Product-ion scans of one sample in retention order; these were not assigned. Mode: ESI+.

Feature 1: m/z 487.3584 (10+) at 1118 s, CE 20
strong (>30%): 424.3952 442.4060 487.3596
medium (5-30%): 46.0651 124.1109 158.1363 176.1456 425.4003 426.3927 443.4117

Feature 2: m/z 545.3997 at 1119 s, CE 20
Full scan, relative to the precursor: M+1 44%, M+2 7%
strong (>30%): 60.0451 545.3992
medium (5-30%): 45.0332 46.0643 46.0738 155.0360 184.8492 198.9672 501.8398 510.4604

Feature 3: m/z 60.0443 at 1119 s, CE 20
strong (>30%): 59.9297 84.4967 215.3655 316.8260 524.7562

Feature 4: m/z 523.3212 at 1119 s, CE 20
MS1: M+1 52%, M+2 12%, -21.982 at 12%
strong (>30%): 57.0701 523.3220
medium (5-30%): 45.0324 59.0496 149.0245 184.0688 270.3142 327.1996 381.2980 463.3031

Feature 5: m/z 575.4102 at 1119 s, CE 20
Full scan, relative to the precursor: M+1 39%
strong (>30%): 575.4095
medium (5-30%): 46.0646 57.0687 135.1153 443.4134 465.3941 573.4440
weak (<5%): 49.0612 61.8886 327.9787

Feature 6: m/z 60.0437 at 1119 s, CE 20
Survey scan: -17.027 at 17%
strong (>30%): 58.1844

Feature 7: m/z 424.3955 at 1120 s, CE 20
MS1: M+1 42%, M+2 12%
strong (>30%): 424.3955
medium (5-30%): 43.0569 46.0652 74.0433 158.1332 166.1561 177.1099 193.9498 237.0382 408.3654

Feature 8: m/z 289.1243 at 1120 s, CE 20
strong (>30%): 289.1251
medium (5-30%): 61.4640 66.6776 70.3710 106.6825 147.7955 271.5590 271.8698

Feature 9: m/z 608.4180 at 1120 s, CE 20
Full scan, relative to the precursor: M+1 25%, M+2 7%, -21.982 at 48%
strong (>30%): 282.2772 341.2083 608.4145
medium (5-30%): 46.0653 65.9391 103.9085 590.4799 602.4714 606.4398 606.5287

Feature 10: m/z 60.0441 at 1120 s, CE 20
strong (>30%): 54.8922

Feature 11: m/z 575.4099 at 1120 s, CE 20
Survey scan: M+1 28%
strong (>30%): 575.4097
medium (5-30%): 43.0530 131.0861 369.3597 470.1919 573.4440
weak (<5%): 410.2696 573.1194

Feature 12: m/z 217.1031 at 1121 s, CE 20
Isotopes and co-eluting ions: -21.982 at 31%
strong (>30%): 56.0497
medium (5-30%): 144.0250 163.2358

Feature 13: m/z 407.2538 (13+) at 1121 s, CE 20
strong (>30%): 196.1116 197.1147 407.2574
medium (5-30%): 96.0756 166.0737 180.0804 360.3225 375.1909 391.2231 700.6741

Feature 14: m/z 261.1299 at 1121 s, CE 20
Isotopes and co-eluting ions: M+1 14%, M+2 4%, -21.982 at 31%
strong (>30%): 136.1237 144.9886 208.2223

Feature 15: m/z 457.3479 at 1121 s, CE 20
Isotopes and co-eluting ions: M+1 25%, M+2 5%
strong (>30%): 457.3473
weak (<5%): 43.0540 57.0705 62.0603 179.9719 191.0778 227.1329 316.1815 353.1060

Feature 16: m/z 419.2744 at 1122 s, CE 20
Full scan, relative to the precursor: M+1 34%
strong (>30%): 419.2754
medium (5-30%): 52.9991 57.0700 149.0224 150.0263 173.1177
weak (<5%): 60.0380 131.0487 261.1300 333.1595

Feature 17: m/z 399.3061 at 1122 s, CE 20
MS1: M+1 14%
strong (>30%): 46.0654 399.3077
medium (5-30%): 57.0709 272.1577 297.2805 338.3409

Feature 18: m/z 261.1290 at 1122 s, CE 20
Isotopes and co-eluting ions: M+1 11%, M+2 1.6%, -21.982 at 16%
strong (>30%): 261.1320
medium (5-30%): 43.1270 68.3474 125.6040

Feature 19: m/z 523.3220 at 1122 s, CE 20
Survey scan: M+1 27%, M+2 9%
strong (>30%): 523.3205
medium (5-30%): 43.0175 46.0657 80.9487 135.1153 435.3457 463.3050 464.3054
weak (<5%): 45.0323 399.2591

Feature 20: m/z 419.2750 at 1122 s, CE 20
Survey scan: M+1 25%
strong (>30%): 419.2751
medium (5-30%): 46.0664
weak (<5%): 45.0334 83.0096 116.0517 150.0262 244.1129 293.1286 372.3230 400.7731

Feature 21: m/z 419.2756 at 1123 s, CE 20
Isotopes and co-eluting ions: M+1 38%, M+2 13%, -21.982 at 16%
strong (>30%): 419.2750
medium (5-30%): 46.0635 71.0858 162.0413 172.1170
weak (<5%): 372.3320 404.1955

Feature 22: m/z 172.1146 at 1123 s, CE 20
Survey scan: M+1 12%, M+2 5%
strong (>30%): 46.9487

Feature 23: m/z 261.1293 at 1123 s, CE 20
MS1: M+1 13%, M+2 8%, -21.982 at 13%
strong (>30%): 261.1290
medium (5-30%): 139.8308 205.7508

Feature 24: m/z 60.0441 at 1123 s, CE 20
strong (>30%): 40.3672 42.5714

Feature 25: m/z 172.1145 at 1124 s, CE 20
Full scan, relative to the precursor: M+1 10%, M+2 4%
strong (>30%): 68.3708 85.0611 89.5932 146.1606

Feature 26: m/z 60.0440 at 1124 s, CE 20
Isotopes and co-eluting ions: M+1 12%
strong (>30%): 48.5341

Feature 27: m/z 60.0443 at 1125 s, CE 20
strong (>30%): 52.7614 52.8642 55.4105

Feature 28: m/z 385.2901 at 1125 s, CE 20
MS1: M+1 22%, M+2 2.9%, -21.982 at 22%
strong (>30%): 53.0370 338.3411 385.2910
medium (5-30%): 41.0372 43.0548 59.0499 81.0702 190.0945 222.2302 321.3317

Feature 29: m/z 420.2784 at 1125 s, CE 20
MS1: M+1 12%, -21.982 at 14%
strong (>30%): 420.2787
medium (5-30%): 45.0343 84.0872 139.1106 149.0232 201.0998 288.0247 294.1389
weak (<5%): 248.9719 417.4864

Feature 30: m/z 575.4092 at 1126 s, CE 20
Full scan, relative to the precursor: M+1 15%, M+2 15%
strong (>30%): 575.4119
medium (5-30%): 74.0966 303.3592 345.2001 396.3791 484.4583 490.2780
weak (<5%): 308.2924 519.2974 539.3925

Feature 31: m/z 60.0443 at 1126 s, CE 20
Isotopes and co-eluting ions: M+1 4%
strong (>30%): 52.2830

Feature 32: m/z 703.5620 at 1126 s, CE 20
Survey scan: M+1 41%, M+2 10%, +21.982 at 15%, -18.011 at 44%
strong (>30%): 184.0727 335.2185 336.2210 701.5439 703.5631
medium (5-30%): 133.0860 333.2022 337.2230 643.5443 684.5436

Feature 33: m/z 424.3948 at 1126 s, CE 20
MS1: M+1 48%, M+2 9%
strong (>30%): 424.3929
medium (5-30%): 40.9623 44.0577 45.0331 152.1431 158.1357 196.2018 266.2800 323.2737 343.2993

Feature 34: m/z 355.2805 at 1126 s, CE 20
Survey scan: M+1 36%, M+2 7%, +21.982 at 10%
strong (>30%): 46.0646 58.0663 117.0669 355.2835
medium (5-30%): 346.3317

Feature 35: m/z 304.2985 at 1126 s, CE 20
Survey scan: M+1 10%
strong (>30%): 59.9896 212.2335 304.2966
medium (5-30%): 42.0345 58.0635 70.9579 91.0568 163.9595 179.0685 288.1801

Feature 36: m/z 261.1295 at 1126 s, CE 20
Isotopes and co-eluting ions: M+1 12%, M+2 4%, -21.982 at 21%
strong (>30%): 261.1303
medium (5-30%): 54.1241 82.7075 98.0837 106.4521 131.3652 133.7394 146.4039 181.5229 195.5372

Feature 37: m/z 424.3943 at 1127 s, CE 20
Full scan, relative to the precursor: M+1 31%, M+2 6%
strong (>30%): 424.3952
medium (5-30%): 40.9623 45.0345 46.0657 86.0947 180.0753 241.2207 283.1697 350.3861 366.1937

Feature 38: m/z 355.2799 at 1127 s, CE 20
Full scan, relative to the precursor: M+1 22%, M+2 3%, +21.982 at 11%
strong (>30%): 355.2793
medium (5-30%): 127.0029 171.0978 251.2358
weak (<5%): 145.8757 228.7658

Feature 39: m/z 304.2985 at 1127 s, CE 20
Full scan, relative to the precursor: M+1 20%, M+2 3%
strong (>30%): 57.0703 65.0384 71.0847 91.0523 304.3013
medium (5-30%): 43.0539 58.0660

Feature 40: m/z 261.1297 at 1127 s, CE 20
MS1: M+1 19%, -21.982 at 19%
strong (>30%): 133.0908 261.1316
medium (5-30%): 74.2817 107.3556 252.8807

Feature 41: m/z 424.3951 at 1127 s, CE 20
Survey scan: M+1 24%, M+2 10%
strong (>30%): 424.3969
medium (5-30%): 45.0343 57.0693 59.9894 142.1039 196.1241 208.2067 266.2853 323.2935 407.3524

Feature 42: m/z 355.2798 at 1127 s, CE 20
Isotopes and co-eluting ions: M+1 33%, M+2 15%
strong (>30%): 46.0644 57.0707 355.2789
medium (5-30%): 43.0547 45.0366 153.1263

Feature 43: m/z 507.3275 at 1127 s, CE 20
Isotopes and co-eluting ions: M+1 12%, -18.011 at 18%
strong (>30%): 46.0643 507.3275
medium (5-30%): 45.0350 114.1283 141.0495 189.0882 393.2079
weak (<5%): 205.2146 461.1659

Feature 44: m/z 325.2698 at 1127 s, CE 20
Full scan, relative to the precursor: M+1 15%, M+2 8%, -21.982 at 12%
strong (>30%): 135.0804 325.2686
medium (5-30%): 84.0437 97.1024 267.7855

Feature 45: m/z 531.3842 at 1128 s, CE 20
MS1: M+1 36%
strong (>30%): 531.3818
medium (5-30%): 355.1912 455.1304
weak (<5%): 144.0816 145.9212 153.1007 260.0440 347.9130 508.3319 529.4197

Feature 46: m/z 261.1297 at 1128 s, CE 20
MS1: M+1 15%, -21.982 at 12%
strong (>30%): 261.1319
medium (5-30%): 43.0545
weak (<5%): 74.9769 103.7419 108.3938

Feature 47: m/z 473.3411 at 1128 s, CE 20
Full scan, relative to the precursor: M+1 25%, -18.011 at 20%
strong (>30%): 473.3432
medium (5-30%): 88.0749 174.1100 261.1302 336.9519 406.3206
weak (<5%): 318.6583 336.1526

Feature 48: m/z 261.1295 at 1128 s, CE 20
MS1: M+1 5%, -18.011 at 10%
strong (>30%): 261.1298
weak (<5%): 48.2608 54.8294 134.2524 224.6010

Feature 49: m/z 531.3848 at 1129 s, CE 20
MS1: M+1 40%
strong (>30%): 531.3846
medium (5-30%): 57.0711 102.0918 156.1396 199.0341 217.1548 388.2404 396.1632 455.1245 508.3029

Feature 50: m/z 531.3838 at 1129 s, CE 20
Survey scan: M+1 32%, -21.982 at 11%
strong (>30%): 531.3842
medium (5-30%): 45.0344 120.9898 128.9157 172.1148 247.2294 296.8160 456.2975
weak (<5%): 504.7944

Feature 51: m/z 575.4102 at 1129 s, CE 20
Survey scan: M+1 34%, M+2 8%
strong (>30%): 575.4109
medium (5-30%): 136.0446 158.0996 209.1167 255.2327 319.2281 346.2380 461.2536 464.3886 557.4822

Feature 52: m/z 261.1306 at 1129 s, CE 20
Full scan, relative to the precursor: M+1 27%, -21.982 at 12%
strong (>30%): 261.1287
medium (5-30%): 55.7268 67.3479 80.7496 97.2574 120.3268

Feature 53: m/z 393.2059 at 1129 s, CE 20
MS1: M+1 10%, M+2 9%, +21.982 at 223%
strong (>30%): 45.0350 46.0656 172.1147
medium (5-30%): 47.0747 55.0531 106.0729 204.1019 266.2240 295.2291 393.2092

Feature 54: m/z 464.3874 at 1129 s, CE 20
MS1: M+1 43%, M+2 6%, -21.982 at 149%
strong (>30%): 464.3876
weak (<5%): 45.0333 46.0677 60.0438 128.0432 177.1131 211.2044 391.2070 419.9676

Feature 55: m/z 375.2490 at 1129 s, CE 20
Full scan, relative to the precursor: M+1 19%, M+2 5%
strong (>30%): 375.2495
medium (5-30%): 46.0665
weak (<5%): 133.0842 169.8232 272.9100 275.3275

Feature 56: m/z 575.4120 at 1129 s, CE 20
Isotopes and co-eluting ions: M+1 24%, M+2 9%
strong (>30%): 575.4108
medium (5-30%): 57.0709 189.0904 236.2377 309.2765 391.3043 478.0863
weak (<5%): 204.7645 323.9549 464.3947

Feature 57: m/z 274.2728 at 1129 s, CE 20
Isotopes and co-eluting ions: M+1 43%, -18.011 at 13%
strong (>30%): 41.0383 43.0547 274.2714
medium (5-30%): 57.0695

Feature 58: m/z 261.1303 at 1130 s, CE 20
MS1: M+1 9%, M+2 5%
strong (>30%): 261.1303
medium (5-30%): 59.0315 163.0391 209.2010

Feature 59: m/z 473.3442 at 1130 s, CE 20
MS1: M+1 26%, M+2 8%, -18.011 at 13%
strong (>30%): 473.3448
medium (5-30%): 116.0571 163.1458 393.2049 407.3326
weak (<5%): 70.9073 161.9711 310.3633 467.9750

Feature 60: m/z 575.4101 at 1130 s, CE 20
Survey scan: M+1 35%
strong (>30%): 74.0988 117.0704 136.0470 393.2094 575.4152
medium (5-30%): 345.8580 355.0643 464.4227 465.3945 511.4686

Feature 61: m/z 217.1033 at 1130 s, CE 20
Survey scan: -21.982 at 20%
strong (>30%): 217.1032
medium (5-30%): 44.6282 151.2935

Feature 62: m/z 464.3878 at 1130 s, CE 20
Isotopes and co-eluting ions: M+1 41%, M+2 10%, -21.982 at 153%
strong (>30%): 464.3876
medium (5-30%): 46.0646
weak (<5%): 132.8248 283.1728 339.2477 354.2124 376.3004 377.1962 391.2079 423.1246

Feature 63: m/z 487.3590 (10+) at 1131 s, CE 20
strong (>30%): 46.0654 424.3951 442.4066 487.3574
medium (5-30%): 43.0548 55.0533 124.1095 158.1338 443.4106 444.4001

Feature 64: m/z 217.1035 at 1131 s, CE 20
strong (>30%): 43.0179
medium (5-30%): 42.0235 85.5111 177.4527

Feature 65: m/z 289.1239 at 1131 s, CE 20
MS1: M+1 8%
strong (>30%): 289.1274
medium (5-30%): 105.8576 177.9859 256.8300

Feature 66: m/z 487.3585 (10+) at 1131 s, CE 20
strong (>30%): 46.0647 424.3954 487.3581
medium (5-30%): 158.1359 315.1754 424.4753 425.3956 442.4059 443.4087 489.3684

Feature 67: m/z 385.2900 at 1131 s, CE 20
strong (>30%): 55.0549 71.0851 85.1013 125.0954 128.1084 321.3155 339.3444 385.2903
medium (5-30%): 42.0417 338.3451

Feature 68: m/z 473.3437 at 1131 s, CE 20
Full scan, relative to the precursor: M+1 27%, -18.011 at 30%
strong (>30%): 473.3402
medium (5-30%): 57.0689 406.3291
weak (<5%): 376.2418 468.9684

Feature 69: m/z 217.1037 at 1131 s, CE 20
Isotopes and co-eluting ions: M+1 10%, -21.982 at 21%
strong (>30%): 131.0857 217.1033
medium (5-30%): 43.7693 193.2844

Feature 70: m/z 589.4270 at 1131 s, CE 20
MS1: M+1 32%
strong (>30%): 589.4249
medium (5-30%): 105.0006 151.1499 268.1462 321.2238 342.2664 419.7756 576.3646 587.4077

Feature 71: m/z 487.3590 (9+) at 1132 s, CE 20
strong (>30%): 46.0649 424.3951 442.4051 487.3578
medium (5-30%): 43.0550 75.0261 156.1413 176.1434 443.4113 489.3328

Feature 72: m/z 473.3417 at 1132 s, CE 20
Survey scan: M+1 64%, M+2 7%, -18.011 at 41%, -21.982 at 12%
strong (>30%): 473.3431
medium (5-30%): 406.3259

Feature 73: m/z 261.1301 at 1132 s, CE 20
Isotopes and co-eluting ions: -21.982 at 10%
strong (>30%): 261.1291
medium (5-30%): 47.9120 70.0602 222.9270

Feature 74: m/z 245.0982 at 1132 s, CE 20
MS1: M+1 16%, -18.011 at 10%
strong (>30%): 76.0778
medium (5-30%): 77.0930

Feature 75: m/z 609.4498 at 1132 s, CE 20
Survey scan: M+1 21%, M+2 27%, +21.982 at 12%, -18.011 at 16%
strong (>30%): 57.0721 609.4458
medium (5-30%): 109.0625 283.2888 291.2437 310.3054 428.8091 499.2234 533.3790 607.4273

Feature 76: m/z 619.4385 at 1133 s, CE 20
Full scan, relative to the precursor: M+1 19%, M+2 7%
strong (>30%): 619.4371
medium (5-30%): 61.0394 98.0959 254.2500 369.3558 487.2650 601.5494 603.5023
weak (<5%): 65.0614 571.4139

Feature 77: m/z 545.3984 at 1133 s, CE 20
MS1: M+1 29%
strong (>30%): 46.0654 60.0449 545.4012
medium (5-30%): 485.3419
weak (<5%): 111.8508 537.0800

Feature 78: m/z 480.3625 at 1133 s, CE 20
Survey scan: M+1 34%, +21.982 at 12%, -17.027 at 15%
strong (>30%): 45.0324 227.2190 283.1754 480.3625
medium (5-30%): 251.0395 427.2494

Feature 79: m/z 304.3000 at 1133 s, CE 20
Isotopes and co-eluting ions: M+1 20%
strong (>30%): 57.0714 58.0640 145.0741 231.0800 257.2640 304.2955

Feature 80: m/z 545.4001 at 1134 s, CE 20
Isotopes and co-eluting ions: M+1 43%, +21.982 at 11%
strong (>30%): 60.0452 545.4004
medium (5-30%): 46.0666 61.0421 211.1328 237.1442 403.2349 489.1845
weak (<5%): 328.0470 366.1612

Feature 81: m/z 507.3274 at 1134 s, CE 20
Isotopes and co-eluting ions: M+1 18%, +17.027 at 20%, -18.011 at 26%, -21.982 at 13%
strong (>30%): 507.3264
medium (5-30%): 124.0851 248.1620 316.1892 418.3416 421.2361 422.2148 461.4149 471.3412

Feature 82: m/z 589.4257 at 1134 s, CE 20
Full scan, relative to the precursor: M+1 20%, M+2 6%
strong (>30%): 589.4261
medium (5-30%): 114.0621 131.0840 179.0876 420.2500 422.1759 476.3828 493.5571 587.3932 587.4393

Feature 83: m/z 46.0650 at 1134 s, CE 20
strong (>30%): 46.4846

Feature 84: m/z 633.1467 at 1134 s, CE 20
strong (>30%): 633.1491
medium (5-30%): 46.0642 282.1607 284.0489 362.1812 373.2394 418.2487 475.3217 587.4452 631.4807

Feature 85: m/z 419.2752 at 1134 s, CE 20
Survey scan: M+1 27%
strong (>30%): 419.2747
weak (<5%): 41.0399 74.0993 128.1462 148.9887 178.9777 284.1443 333.1654 374.1931 416.5077

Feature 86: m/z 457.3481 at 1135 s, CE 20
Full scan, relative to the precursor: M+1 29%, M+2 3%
strong (>30%): 457.3475
medium (5-30%): 45.0398 59.9906 74.0963 416.1648 438.2039
weak (<5%): 57.0712 147.9082 190.9203 315.1609

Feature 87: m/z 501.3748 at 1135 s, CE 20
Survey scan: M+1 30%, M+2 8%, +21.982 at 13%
strong (>30%): 501.3732
medium (5-30%): 46.0663 116.0539 209.1119 305.1848 313.2771

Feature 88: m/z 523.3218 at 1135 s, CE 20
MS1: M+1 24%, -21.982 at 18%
strong (>30%): 523.3259
medium (5-30%): 83.0111 160.0687 270.3149 283.1747 385.3078 456.3385 463.2976 464.2990 521.3028

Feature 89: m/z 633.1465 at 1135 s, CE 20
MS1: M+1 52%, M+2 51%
strong (>30%): 385.3721 586.4350 633.1485
medium (5-30%): 46.0645 136.1108 320.2266 374.0960 418.2510 587.4396 631.4874

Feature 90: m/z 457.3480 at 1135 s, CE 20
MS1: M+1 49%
strong (>30%): 457.3478
medium (5-30%): 45.0344 128.1424
weak (<5%): 204.0861 339.2417 415.2528 441.3513

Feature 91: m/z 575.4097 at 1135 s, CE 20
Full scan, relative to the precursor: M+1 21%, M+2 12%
strong (>30%): 464.3814 575.4124
medium (5-30%): 158.1377 264.2635 283.2623 314.2495 356.0677 455.3422 557.5743 573.4445

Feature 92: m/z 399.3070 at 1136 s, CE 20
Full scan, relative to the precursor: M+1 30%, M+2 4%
strong (>30%): 46.0648 399.3070
medium (5-30%): 185.1319
weak (<5%): 292.9725 300.1643 337.1673 338.3556 382.3120

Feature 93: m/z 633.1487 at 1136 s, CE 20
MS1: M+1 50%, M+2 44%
strong (>30%): 631.4855 633.1508
medium (5-30%): 41.0382 191.0226 262.2540 283.0468 374.0999 474.3098 587.4690 631.5304

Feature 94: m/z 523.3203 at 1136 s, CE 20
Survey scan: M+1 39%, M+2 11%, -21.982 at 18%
strong (>30%): 523.3224
medium (5-30%): 45.0324 71.0859 463.3065 464.3066 506.4906 521.5831
weak (<5%): 119.8635 215.1994

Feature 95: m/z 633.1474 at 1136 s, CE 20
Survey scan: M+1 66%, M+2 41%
strong (>30%): 633.1492
medium (5-30%): 57.0690 289.0029 373.0962 375.2387 474.3104 586.4346 631.4417
weak (<5%): 250.2531 363.1898

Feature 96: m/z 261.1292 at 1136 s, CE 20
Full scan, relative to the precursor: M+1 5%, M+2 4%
strong (>30%): 41.0399 261.1265
medium (5-30%): 196.8758 216.0893

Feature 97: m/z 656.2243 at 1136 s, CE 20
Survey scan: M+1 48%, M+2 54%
strong (>30%): 46.0652
medium (5-30%): 366.3114
weak (<5%): 223.0578

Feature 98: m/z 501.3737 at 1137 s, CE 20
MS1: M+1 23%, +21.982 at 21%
strong (>30%): 42.0355 46.0650 158.1341 501.3751
medium (5-30%): 104.0688 161.8591 248.9173 340.6805 390.4072 486.3523

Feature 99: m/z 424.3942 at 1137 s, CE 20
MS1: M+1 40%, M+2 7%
strong (>30%): 424.3919
medium (5-30%): 43.0546 46.0673 57.0737 408.3677
weak (<5%): 210.7999

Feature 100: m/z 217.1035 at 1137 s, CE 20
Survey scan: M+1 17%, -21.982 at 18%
strong (>30%): 67.2113 157.6931

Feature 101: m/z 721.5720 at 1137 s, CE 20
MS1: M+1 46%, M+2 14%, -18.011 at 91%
strong (>30%): 353.2285 354.2338 721.5731
medium (5-30%): 105.0700 179.1762 184.0726 351.2141 352.2361 719.4890 719.5545

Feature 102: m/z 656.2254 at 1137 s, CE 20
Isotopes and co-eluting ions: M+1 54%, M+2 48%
strong (>30%): 46.0652

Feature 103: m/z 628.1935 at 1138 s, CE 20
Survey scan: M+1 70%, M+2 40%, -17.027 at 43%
strong (>30%): 73.0467 207.0318 223.0639 281.0490 341.0166 355.0667 357.0712 371.1006
medium (5-30%): 266.9994 372.0996

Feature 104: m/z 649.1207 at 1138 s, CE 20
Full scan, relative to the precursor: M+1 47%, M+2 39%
strong (>30%): 265.2707 266.1849 282.2803 369.3378 481.3527 647.4292 649.1243
medium (5-30%): 608.4164 647.5521 647.5764

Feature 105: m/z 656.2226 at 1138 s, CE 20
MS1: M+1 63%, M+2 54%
strong (>30%): 46.0649
weak (<5%): 40.9593 45.0334 47.0695

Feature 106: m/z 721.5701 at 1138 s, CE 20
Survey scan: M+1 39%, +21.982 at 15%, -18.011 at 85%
strong (>30%): 353.2294 721.5746
medium (5-30%): 47.0663 81.0735 103.0241 223.1412 254.2219 351.2137 354.2313 719.5590

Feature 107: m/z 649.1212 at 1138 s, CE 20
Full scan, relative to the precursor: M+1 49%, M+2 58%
strong (>30%): 649.1198
medium (5-30%): 58.0719 265.2739 309.2836 377.0925 532.8187 629.6094 630.6199 633.6235 647.4985

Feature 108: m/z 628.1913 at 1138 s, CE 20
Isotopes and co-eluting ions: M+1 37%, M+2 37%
strong (>30%): 73.0458 207.0311 281.0501 355.0681 371.0993 372.1001 445.1166
medium (5-30%): 147.0641 149.0436 429.0892

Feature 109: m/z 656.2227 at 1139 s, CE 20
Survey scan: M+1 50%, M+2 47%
strong (>30%): 46.0653

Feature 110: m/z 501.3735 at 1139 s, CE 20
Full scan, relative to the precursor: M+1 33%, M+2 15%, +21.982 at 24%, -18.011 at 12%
strong (>30%): 501.3739
medium (5-30%): 60.0797 239.0823 428.3593 439.3231
weak (<5%): 184.0729 238.0461 253.0385 495.3190

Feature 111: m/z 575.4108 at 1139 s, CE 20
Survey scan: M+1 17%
strong (>30%): 575.4106
medium (5-30%): 60.0428 136.0482 256.0876 281.0522 312.2977 367.3346 464.3954
weak (<5%): 70.9497 121.0555

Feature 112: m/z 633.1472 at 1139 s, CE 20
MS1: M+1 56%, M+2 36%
strong (>30%): 633.1481
medium (5-30%): 73.0489 587.4297
weak (<5%): 64.9756 130.1590 343.0137 374.0917 419.2483 586.4377 631.4786

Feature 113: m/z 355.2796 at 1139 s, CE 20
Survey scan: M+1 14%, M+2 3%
strong (>30%): 46.0152 73.0449 74.0473 188.1334 266.9996 355.2774
medium (5-30%): 55.0544 225.8842 339.0420 353.2765

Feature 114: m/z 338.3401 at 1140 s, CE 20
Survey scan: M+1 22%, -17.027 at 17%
strong (>30%): 46.0652 55.0544 57.0712 72.0783 100.0756 156.1529 303.2937 321.3184

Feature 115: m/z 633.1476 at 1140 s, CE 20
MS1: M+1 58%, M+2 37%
strong (>30%): 633.1462
medium (5-30%): 631.4853
weak (<5%): 46.0642 268.9960 284.0481 474.3103 475.3147 586.4334 587.4442 616.5013

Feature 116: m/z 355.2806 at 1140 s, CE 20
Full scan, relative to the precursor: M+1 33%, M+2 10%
strong (>30%): 355.2810
medium (5-30%): 57.0698 58.0665 61.0099 73.0552 95.0840 242.1496
weak (<5%): 277.7268

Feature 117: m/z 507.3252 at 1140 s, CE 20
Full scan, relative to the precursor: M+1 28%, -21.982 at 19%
strong (>30%): 507.3281
medium (5-30%): 112.0484 149.0192 195.0323 230.1092 283.1721 323.1772 505.4155
weak (<5%): 48.0514 194.8269

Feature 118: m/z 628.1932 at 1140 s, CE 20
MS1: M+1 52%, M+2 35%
strong (>30%): 208.0328 223.0641 266.9982 281.0511 282.0487 355.0707 371.0984 372.0990
medium (5-30%): 73.0471 207.0301

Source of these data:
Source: Homo sapiens
Instrument: Bruker TIMS tof MS
Study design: Evaluates filter aided sample preparation (FASP) as a way to isolate both protein and metabolite fractions from one urine sample. Metabolite profiles of FASP filtrate and FASP residue (concentrate) are compared with untreated raw urine by LC-MS.
Extract: FASP residue (concentrate)
Material: urine
Sample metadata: chromatography: Reversed phase; Bruker Intensity Solo 1.8 C18-2 (2.1 × 100 mm 1.8 μm 90 Å)
Dataset: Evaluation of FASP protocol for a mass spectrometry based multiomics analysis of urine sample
